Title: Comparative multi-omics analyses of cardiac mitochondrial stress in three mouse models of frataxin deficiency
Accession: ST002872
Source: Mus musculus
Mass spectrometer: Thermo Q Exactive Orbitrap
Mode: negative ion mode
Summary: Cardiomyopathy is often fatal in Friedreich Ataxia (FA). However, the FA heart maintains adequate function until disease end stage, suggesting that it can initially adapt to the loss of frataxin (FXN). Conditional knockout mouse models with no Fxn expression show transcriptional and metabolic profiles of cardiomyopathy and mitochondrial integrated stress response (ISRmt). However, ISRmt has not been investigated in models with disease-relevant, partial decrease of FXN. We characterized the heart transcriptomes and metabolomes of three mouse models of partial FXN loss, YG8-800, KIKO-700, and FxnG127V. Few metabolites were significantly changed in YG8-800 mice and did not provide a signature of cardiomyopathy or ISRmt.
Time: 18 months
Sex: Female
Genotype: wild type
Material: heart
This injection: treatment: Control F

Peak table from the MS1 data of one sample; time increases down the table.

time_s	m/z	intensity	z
505	234.158	2.3e4	-
506	89.140	5.5e4	-
506	237.008	4.7e4	-
506	199.134	3.5e4	-
506	116.043	2.8e4	-
506	129.970	2.6e4	-
506	239.140	2.1e4	-
506	195.066	2.0e4	-
507	217.083	8.9e4	-
507	272.045	3.8e4	-
507	203.104	2.9e4	-
507	121.944	2.6e4	-
507	132.038	2.5e4	-
507	162.077	2.3e4	-
507	431.586	2.0e4	-
508	147.066	1.3e5	-
508	89.050	2.9e4	-
508	163.999	2.8e4	-
508	191.035	2.5e4	-
508	140.046	2.0e4	-
508	269.212	2.0e4	-
508	179.071	1.9e4	-
510	142.020	1.2e5	-
510	125.900	4.5e4	-
510	149.988	3.8e4	-
510	211.082	3.2e4	-
510	183.102	2.8e4	-
510	121.040	2.5e4	-
510	121.004	2.5e4	-
510	345.080	2.2e4	-
510	131.054	2.0e4	-
510	167.071	1.8e4	-
510	463.012	1.7e4	-
510	125.061	1.6e4	-
511	219.977	1.6e5	-
511	182.009	3.2e4	-
511	111.028	2.9e4	-
511	249.149	2.7e4	-
511	145.041	2.3e4	-
511	165.055	2.1e4	-
512	256.019	4.2e4	-
512	208.119	3.9e4	-
512	204.000	3.5e4	-
512	304.036	2.8e4	-
512	128.018	2.3e4	-
512	187.015	2.3e4	-
512	215.994	2.2e4	-
512	281.248	2.0e4	-
512	195.077	1.7e4	-
513	169.017	1.4e5	-
513	301.980	6.3e4	-
513	152.023	5.0e4	-
513	309.015	3.9e4	-
513	250.951	3.3e4	-
513	109.000	2.8e4	-
513	149.987	2.4e4	-
513	303.059	2.3e4	-
513	174.019	2.1e4	-
513	383.983	2.0e4	-
513	146.011	1.8e4	-
515	92.975	1.8e5	-
515	273.145	8.1e4	-
515	156.991	7.8e4	-
515	162.031	4.1e4	-
515	247.093	3.7e4	-
515	202.029	2.9e4	-
515	169.025	2.5e4	-
515	194.988	2.4e4	-
515	108.020	2.3e4	-
515	280.068	1.8e4	-
515	72.009	1.7e4	-
515	185.045	1.6e4	-
516	299.006	1.7e5	-
516	213.124	7.3e4	-
516	213.013	6.5e4	-
516	286.024	3.4e4	-
516	168.066	3.0e4	-
516	290.136	2.4e4	-
516	185.994	1.8e4	-
517	89.047	1.4e5	-
517	374.992	8.7e4	-
517	220.996	7.1e4	-
517	283.028	6.8e4	-
517	210.038	5.4e4	-
517	263.117	4.2e4	-
517	222.952	3.6e4	-
517	213.149	3.3e4	-
517	456.995	3.1e4	-
517	114.024	2.1e4	-
517	177.967	1.9e4	-
517	105.038	1.7e4	-
518	139.051	6.1e4	-
518	284.990	3.9e4	-
518	188.972	1.9e4	-
519	359.014	5.1e4	-
519	150.001	4.9e4	-
519	127.076	2.7e4	-
519	91.031	2.6e4	-
519	140.046	2.4e4	-
519	186.041	2.0e4	-
519	218.999	1.8e4	-
519	119.030	1.8e4	-
521	151.019	2.5e4	-
521	196.025	1.7e4	-
522	143.991	1.1e5	-
522	195.044	7.6e4	-
522	198.077	1.9e4	-
523	155.010	1.0e5	-
523	302.051	5.4e4	-
524	145.062	9.3e4	-
524	320.062	4.9e4	-
524	346.055	3.7e4	-
524	89.008	3.4e4	-
524	185.045	2.2e4	-
524	144.981	1.9e4	-
524	234.158	1.8e4	-
526	223.093	1.3e5	-
526	150.001	5.4e4	-
526	197.057	2.7e4	-
526	191.046	2.2e4	-
526	189.088	2.1e4	-
526	97.041	1.6e4	-
527	180.033	5.1e4	-
527	125.900	4.1e4	-
527	222.077	2.5e4	-
527	288.106	2.2e4	-
527	91.031	2.2e4	-
528	187.109	6.0e4	-
528	347.025	5.5e4	-
528	99.045	4.2e4	-
528	225.055	3.7e4	-
528	220.129	3.2e4	-
528	144.002	2.1e4	-
528	263.035	1.9e4	-
529	89.002	1.5e5	-
529	123.902	1.4e5	-
529	542.329	7.4e4	-
529	544.308	4.5e4	-
529	144.103	3.4e4	-
529	175.025	3.2e4	-
529	121.040	2.6e4	-
530	381.224	1.5e5	1
530	250.129	9.8e4	-
530	228.009	5.9e4	-
530	204.124	5.5e4	-
530	127.897	2.5e4	-
530	175.061	2.5e4	-
530	162.056	2.4e4	-
530	157.025	2.3e4	-
530	357.179	2.0e4	-
532	114.936	1.3e5	-
532	253.093	3.8e4	-
532	540.350	3.1e4	-
532	367.208	2.6e4	-
532	96.987	2.5e4	-
532	177.048	2.3e4	-
533	302.122	9.8e4	-
533	187.072	7.0e4	-
533	124.998	6.7e4	-
533	171.077	5.1e4	-
533	201.088	4.0e4	-
533	155.082	2.7e4	-
533	217.119	2.6e4	-
533	338.073	2.4e4	-
533	84.991	1.8e4	-
533	137.010	1.8e4	-
534	209.030	1.3e5	-
534	192.023	6.3e4	-
534	169.098	5.0e4	-
534	305.012	4.9e4	-
534	125.900	4.8e4	-
534	180.042	3.6e4	-
534	234.033	3.5e4	-
534	239.140	3.3e4	-
534	83.014	2.8e4	-
534	206.030	2.6e4	-
534	177.092	2.6e4	-
534	269.212	2.4e4	-
534	153.067	2.3e4	-
534	82.030	2.1e4	-
535	133.014	1.0e5	-
535	308.116	5.2e4	-
535	154.993	2.9e4	-
535	119.025	2.7e4	-
535	502.276	2.7e4	-
535	112.981	2.7e4	-
537	341.171	1.3e5	-
537	378.108	8.0e4	-
537	208.119	6.7e4	-
537	237.124	5.6e4	-
537	259.013	5.4e4	-
537	249.109	4.9e4	-
537	183.027	4.1e4	-
537	108.996	2.9e4	-
537	198.090	2.6e4	-
537	160.061	2.5e4	-
537	177.048	2.4e4	-
537	460.111	2.3e4	-
537	280.067	2.3e4	-
537	162.077	2.3e4	-
